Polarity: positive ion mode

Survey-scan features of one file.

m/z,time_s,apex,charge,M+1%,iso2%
483.279,852,5.9e1,-,-,-
270.610,852,2.8e1,-,-,-
639.133,853,2.9e1,-,-,-
613.227,853,1.4e1,-,-,-
353.330,853,1.4e1,-,-,-
532.420,853,5.2e1,-,-,-
965.555,853,4.1e1,-,-,-
728.515,853,3.5e1,-,-,-
144.993,853,2.0e1,-,-,-
433.244,854,2.0e1,-,-,-
648.645,854,8.1e0,-,-,-
145.963,855,2.1e1,-,-,-
686.144,855,1.0e1,-,-,-
550.441,855,2.4e1,-,-,-
115.972,855,2.3e1,-,-,-
384.697,855,2.0e1,-,-,-
618.424,855,1.9e1,-,-,-
616.425,856,4.7e1,-,-,-
507.281,856,3.6e1,-,-,-
1023.465,856,2.1e1,-,-,-
641.155,856,1.8e1,-,-,-
581.424,856,1.7e1,-,-,-
673.435,856,1.3e1,-,-,-
101.512,856,1.1e1,-,-,-
599.425,857,5.1e1,-,-,-
600.435,857,4.2e1,-,-,-
634.432,857,3.9e1,-,-,-
540.201,857,3.5e1,-,-,-
313.917,857,1.1e1,-,-,-
618.437,857,2.5e1,-,-,-
537.194,857,1.4e1,-,-,-
715.194,857,1.3e1,-,-,-
101.011,857,1.1e1,-,-,-
1022.469,857,9.1e0,-,-,-
314.291,858,5.5e1,-,-,-
182.973,858,3.5e1,-,-,-
734.472,858,1.2e1,-,-,-
435.270,858,1.1e1,-,-,-
271.106,858,5.2e1,2,35,-
438.401,858,2.5e1,-,-,-
1024.465,858,1.4e1,-,-,-
117.965,858,1.1e1,-,-,-
552.555,858,9.1e0,-,-,-
140.999,859,3.6e1,-,-,-
542.209,859,3.1e1,-,-,-
487.369,859,2.6e1,-,-,-
452.420,859,2.0e1,-,-,-
182.966,860,3.6e1,-,-,-
270.607,860,3.1e1,-,-,-
639.132,860,2.4e1,1,54,-
101.011,860,1.1e1,-,-,-
443.345,860,2.4e1,-,-,-
100.016,860,2.2e1,-,-,-
184.991,861,5.0e1,-,-,-
141.958,861,1.5e1,-,-,-
110.021,861,1.5e1,-,-,-
355.295,861,1.3e1,-,-,-
271.598,861,1.2e1,-,-,-
604.583,861,1.1e1,-,-,-
113.020,862,3.2e1,-,-,-
969.588,862,2.1e1,-,-,-
1025.492,862,1.2e1,-,-,-
642.127,863,1.0e1,-,-,-
423.396,863,9.1e0,-,-,-
101.016,863,8.7e0,-,-,-
484.284,863,1.7e1,-,-,-
144.983,863,1.1e1,-,-,-
492.461,863,1.0e1,-,-,-
243.890,864,3.8e1,-,-,-
687.131,864,2.1e1,-,-,-
513.247,864,1.7e1,-,-,-
504.472,864,1.1e1,-,-,-
965.562,864,3.1e1,-,-,-
639.146,864,2.4e1,-,-,-
687.151,864,2.0e1,-,-,-
580.579,864,1.6e1,-,-,-
970.594,864,1.3e1,-,-,-
143.967,865,5.4e1,-,-,-
506.265,865,3.6e1,-,-,-
512.251,865,2.1e1,-,-,-
989.559,865,1.3e1,-,-,-
223.995,866,3.1e1,-,-,-
399.318,866,1.3e1,-,-,-
502.224,866,1.1e1,-,-,-
552.553,866,1.2e1,-,-,-
639.131,867,2.4e1,-,-,-
537.197,867,2.0e1,-,-,-
640.145,867,1.4e1,-,-,-
114.021,867,1.3e1,-,-,-
618.615,867,1.0e1,-,-,-
494.482,867,1.0e1,-,-,-
540.545,867,9.4e0,-,-,-
271.612,867,1.3e1,-,-,-
550.539,868,1.3e1,-,-,-
949.539,868,1.1e1,-,-,-
480.464,868,1.1e1,-,-,-
508.285,868,2.0e1,-,-,-
245.887,868,1.5e1,-,-,-
243.895,869,4.1e1,-,-,-
543.214,869,3.7e1,-,-,-
165.995,869,1.5e1,-,-,-
614.510,869,1.4e1,-,-,-
449.276,869,5.9e1,-,-,-
115.968,869,2.0e1,-,-,-
138.982,869,1.5e1,-,-,-
540.692,869,9.1e0,-,-,-
540.212,870,3.5e1,-,-,-
367.206,870,2.7e1,-,-,-
965.543,870,2.5e1,-,-,-
300.983,870,1.7e1,-,-,-
610.614,870,1.2e1,-,-,-
492.463,870,1.2e1,-,-,-
244.893,870,1.0e1,-,-,-
270.603,871,2.2e1,-,-,-
536.201,871,1.4e1,-,-,-
113.964,871,8.8e0,-,-,-
271.107,871,4.1e1,-,-,-
182.190,871,1.1e1,-,-,-
111.525,872,5.2e1,-,-,-
141.985,872,3.9e1,-,-,-
101.076,872,2.5e1,-,-,-
141.001,872,4.0e1,-,-,-
542.219,872,3.3e1,-,-,-
639.141,872,2.3e1,-,-,-
270.608,873,2.1e1,-,-,-
145.962,873,1.9e1,-,-,-
478.456,873,1.3e1,-,-,-
520.501,873,9.1e0,-,-,-
687.144,873,2.0e1,-,-,-
513.243,873,1.7e1,-,-,-
508.503,873,1.4e1,-,-,-
526.457,873,1.4e1,-,-,-
688.130,873,8.1e0,-,-,-
684.159,873,8.1e0,-,-,-
560.533,873,8.1e0,-,-,-
302.985,874,5.2e1,-,-,-
468.286,874,2.2e1,-,-,-
241.896,874,1.9e1,-,-,-
290.618,874,3.2e1,-,-,-
543.220,875,3.3e1,-,-,-
630.614,875,1.4e1,-,-,-
688.148,875,9.1e0,-,-,-
540.203,875,3.6e1,-,-,-
1023.464,875,2.6e1,-,-,-
685.146,875,1.9e1,-,-,-
969.581,875,1.4e1,-,-,-
182.195,875,9.1e0,-,-,-
480.459,876,1.4e1,-,-,-
313.919,876,1.0e1,-,-,-
302.987,876,5.1e1,-,-,-
967.576,876,3.8e1,-,-,-
492.474,876,1.3e1,-,-,-
182.971,877,3.2e1,-,-,-
508.289,877,2.4e1,-,-,-
312.270,877,2.3e1,-,-,-
110.024,877,1.5e1,-,-,-
576.566,877,1.2e1,-,-,-
604.595,877,1.0e1,-,-,-
548.527,878,1.4e1,-,-,-
506.270,878,2.8e1,-,-,-
388.149,878,2.4e1,-,-,-
512.240,878,1.7e1,-,-,-
589.444,878,1.4e1,-,-,-
659.297,879,5.3e1,-,-,-
520.495,879,1.6e1,-,-,-
668.353,879,3.2e1,-,-,-
271.103,879,3.1e1,-,-,-
101.074,879,2.6e1,-,-,-
724.387,879,2.2e1,-,-,-
578.205,879,2.0e1,-,-,-
686.155,879,9.1e0,-,-,-
300.987,879,8.1e0,-,-,-
683.394,880,2.6e1,-,-,-
354.355,880,2.4e1,-,-,-
594.589,880,1.6e1,-,-,-
1024.494,880,1.4e1,-,-,-
568.599,880,1.4e1,-,-,-
102.129,880,1.3e1,-,-,-
543.212,880,3.1e1,-,-,-
542.216,880,2.3e1,-,-,-
101.010,880,9.9e0,-,-,-
498.519,880,8.1e0,-,-,-
101.078,881,2.9e1,-,-,-
536.514,881,1.6e1,-,-,-
508.506,881,1.5e1,-,-,-
417.251,881,1.3e1,-,-,-
408.662,881,1.1e1,-,-,-
553.545,881,9.2e0,-,-,-
687.155,881,2.1e1,-,-,-
682.152,881,1.3e1,-,-,-
966.566,881,1.1e1,-,-,-
676.697,881,8.1e0,-,-,-
485.294,882,5.4e1,-,-,-
113.021,882,3.3e1,-,-,-
508.271,882,1.9e1,-,-,-
494.483,882,1.8e1,-,-,-
101.512,882,1.5e1,-,-,-
969.566,882,1.0e1,-,-,-
302.988,882,4.0e1,-,-,-
509.501,882,1.0e1,-,-,-
182.973,883,4.3e1,-,-,-
639.137,883,3.1e1,-,-,-
291.619,883,1.7e1,-,-,-
579.583,883,1.2e1,-,-,-
968.583,883,1.1e1,-,-,-
245.889,883,3.1e1,-,-,-
558.534,883,1.2e1,-,-,-
383.182,883,8.1e0,-,-,-
140.998,884,4.7e1,-,-,-
726.484,884,2.1e1,-,-,-
584.506,884,2.0e1,-,-,-
484.294,884,1.3e1,-,-,-
513.247,884,8.1e0,-,-,-
449.281,885,4.9e1,-,-,-
100.017,885,1.7e1,-,-,-
492.470,885,1.3e1,-,-,-
1023.485,885,1.1e1,-,-,-
600.538,885,1.0e1,-,-,-
647.648,885,8.1e0,-,-,-
467.281,885,5.8e1,-,-,-
542.209,885,2.4e1,-,-,-
606.596,885,1.5e1,-,-,-
244.896,885,1.4e1,-,-,-
337.281,886,1.8e1,-,-,-
115.968,886,2.5e1,-,-,-
564.560,886,1.7e1,-,-,-
101.514,886,8.8e0,-,-,-
271.105,887,3.2e1,-,-,-
1021.474,887,1.1e1,-,-,-
156.990,887,9.2e0,-,-,-
314.282,887,4.7e1,-,-,-
590.586,887,1.6e1,-,-,-
484.502,887,1.5e1,-,-,-
269.106,887,1.3e1,-,-,-
137.971,887,9.1e0,-,-,-
634.639,888,1.8e1,-,-,-
578.580,888,1.8e1,-,-,-
270.606,888,2.0e1,-,-,-
551.559,888,1.2e1,-,-,-
144.986,889,2.2e1,-,-,-
482.483,889,2.0e1,-,-,-
688.148,889,9.1e0,-,-,-
539.200,889,5.9e1,-,-,-
602.565,889,1.3e1,-,-,-
683.146,889,9.1e0,-,-,-
505.268,890,5.9e1,-,-,-
223.999,890,2.7e1,-,-,-
508.494,890,2.7e1,-,-,-
510.514,890,2.3e1,-,-,-
522.505,890,1.7e1,-,-,-
520.496,890,1.7e1,-,-,-
165.991,891,2.0e1,-,-,-
291.623,891,1.6e1,-,-,-
241.901,891,1.1e1,-,-,-
685.127,891,1.6e1,-,-,-
290.618,892,1.2e1,-,-,-
185.993,892,9.1e0,-,-,-
969.580,892,9.1e0,-,-,-
141.991,892,4.9e1,-,-,-
580.595,892,2.6e1,-,-,-
552.569,893,2.1e1,-,-,-
114.021,893,1.5e1,-,-,-
314.284,893,4.6e1,-,-,-
302.991,893,3.6e1,-,-,-
542.226,893,2.1e1,-,-,-
632.622,893,2.0e1,-,-,-
588.574,893,1.8e1,-,-,-
560.517,893,1.6e1,-,-,-
110.020,893,1.4e1,-,-,-
577.564,893,1.3e1,-,-,-
450.291,893,1.1e1,-,-,-
182.969,894,5.3e1,-,-,-
637.312,894,2.2e1,-,-,-
313.922,894,1.6e1,-,-,-
630.612,894,1.5e1,-,-,-
650.657,894,1.3e1,-,-,-
600.558,894,1.1e1,-,-,-
505.260,894,5.0e1,-,-,-
141.961,894,1.6e1,-,-,-
544.218,894,1.5e1,-,-,-
284.922,895,3.7e1,-,-,-
117.963,895,1.7e1,-,-,-
141.002,896,5.3e1,-,-,-
186.987,896,3.7e1,-,-,-
224.001,896,3.3e1,-,-,-
592.590,896,2.4e1,-,-,-
606.606,896,2.0e1,-,-,-
546.517,896,1.9e1,-,-,-
554.566,896,1.7e1,-,-,-
102.133,896,1.4e1,-,-,-
302.982,897,3.1e1,-,-,-
100.963,897,1.4e1,-,-,-
634.639,897,1.7e1,-,-,-
241.899,897,1.7e1,-,-,-
149.033,897,1.2e1,-,-,-
183.971,897,1.1e1,-,-,-
495.486,897,9.1e0,-,-,-
223.999,898,4.3e1,-,-,-
620.629,898,2.2e1,-,-,-
102.095,898,1.3e1,-,-,-
638.661,898,1.1e1,-,-,-
584.496,898,1.1e1,-,-,-
500.527,898,9.1e0,-,-,-
311.266,898,2.3e1,-,-,-
576.553,898,2.2e1,-,-,-
533.485,898,1.7e1,-,-,-
579.568,898,1.4e1,-,-,-
595.597,898,1.0e1,-,-,-
496.484,899,2.9e1,1,41,-
454.430,899,2.8e1,-,-,-
602.567,899,2.0e1,-,-,-
687.156,899,1.9e1,-,-,-
453.797,899,1.8e1,-,-,-
509.501,899,1.5e1,-,-,-
465.268,899,5.3e1,-,-,-
594.606,899,2.8e1,-,-,-
562.544,899,1.9e1,-,-,-
646.640,899,1.7e1,-,-,-
336.333,900,4.7e1,-,-,-
485.300,900,3.9e1,-,-,-
186.991,900,3.7e1,-,-,-
566.567,900,2.3e1,-,-,-
399.399,900,2.1e1,-,-,-
544.490,900,1.1e1,-,-,-
335.183,900,2.8e1,-,-,-
676.681,900,1.4e1,-,-,-
650.647,900,1.4e1,-,-,-
146.987,900,1.4e1,-,-,-
530.480,900,1.0e1,-,-,-
124.971,900,1.0e1,-,-,-
522.514,901,2.8e1,-,-,-
302.990,901,2.5e1,-,-,-
157.002,901,1.7e1,-,-,-
182.200,901,1.4e1,-,-,-
113.972,901,1.4e1,-,-,-
471.271,901,1.2e1,-,-,-
465.276,901,4.5e1,-,-,-
165.998,901,2.9e1,-,-,-
543.207,901,2.4e1,-,-,-
486.297,901,1.2e1,-,-,-
586.529,901,1.1e1,-,-,-
245.889,902,5.4e1,-,-,-
549.517,902,1.3e1,-,-,-
508.289,902,2.4e1,-,-,-
637.308,902,1.5e1,-,-,-
304.988,902,1.5e1,-,-,-
468.302,902,1.2e1,-,-,-
142.996,903,2.9e1,-,-,-
630.598,903,1.7e1,-,-,-
604.591,903,1.7e1,-,-,-
314.288,903,4.2e1,-,-,-
449.278,903,3.3e1,-,-,-
494.499,903,2.4e1,-,-,-
596.624,903,2.1e1,-,-,-
547.518,903,1.4e1,-,-,-
606.605,904,2.6e1,-,-,-
338.350,904,2.4e1,-,-,-
636.652,904,2.2e1,-,-,-
574.541,904,2.0e1,-,-,-
583.602,904,1.2e1,-,-,-
581.222,904,1.0e1,-,-,-
625.656,904,9.1e0,-,-,-
138.987,904,3.0e1,-,-,-
110.023,904,2.6e1,-,-,-
572.524,904,1.9e1,-,-,-
413.340,904,1.5e1,-,-,-
145.960,905,4.6e1,-,-,-
554.578,905,1.7e1,-,-,-
101.970,905,1.5e1,-,-,-
595.612,905,1.2e1,-,-,-
482.478,905,2.7e1,-,-,-
468.464,905,1.9e1,-,-,-
616.592,905,1.6e1,-,-,-
534.514,906,3.5e1,-,-,-
608.621,906,3.0e1,-,-,-
137.971,906,1.8e1,-,-,-
602.577,906,1.8e1,-,-,-
546.513,906,1.7e1,-,-,-
247.882,906,1.6e1,-,-,-
125.974,906,1.5e1,-,-,-
674.665,906,1.2e1,-,-,-
631.608,906,1.2e1,-,-,-
684.659,906,1.1e1,-,-,-
111.282,906,1.0e1,-,-,-
467.282,906,4.0e1,-,-,-
102.133,906,2.0e1,-,-,-
185.991,906,1.3e1,-,-,-
676.690,906,1.2e1,-,-,-
124.969,906,9.2e0,-,-,-
592.594,907,2.9e1,-,-,-
648.659,907,2.2e1,-,-,-
628.595,907,1.7e1,-,-,-
621.617,907,1.6e1,-,-,-
643.158,907,9.1e0,-,-,-
485.302,907,2.9e1,-,-,-
156.994,907,2.5e1,-,-,-
526.546,907,2.2e1,-,-,-
311.269,907,1.0e1,-,-,-
102.095,907,9.8e0,-,-,-
620.625,908,2.4e1,-,-,-
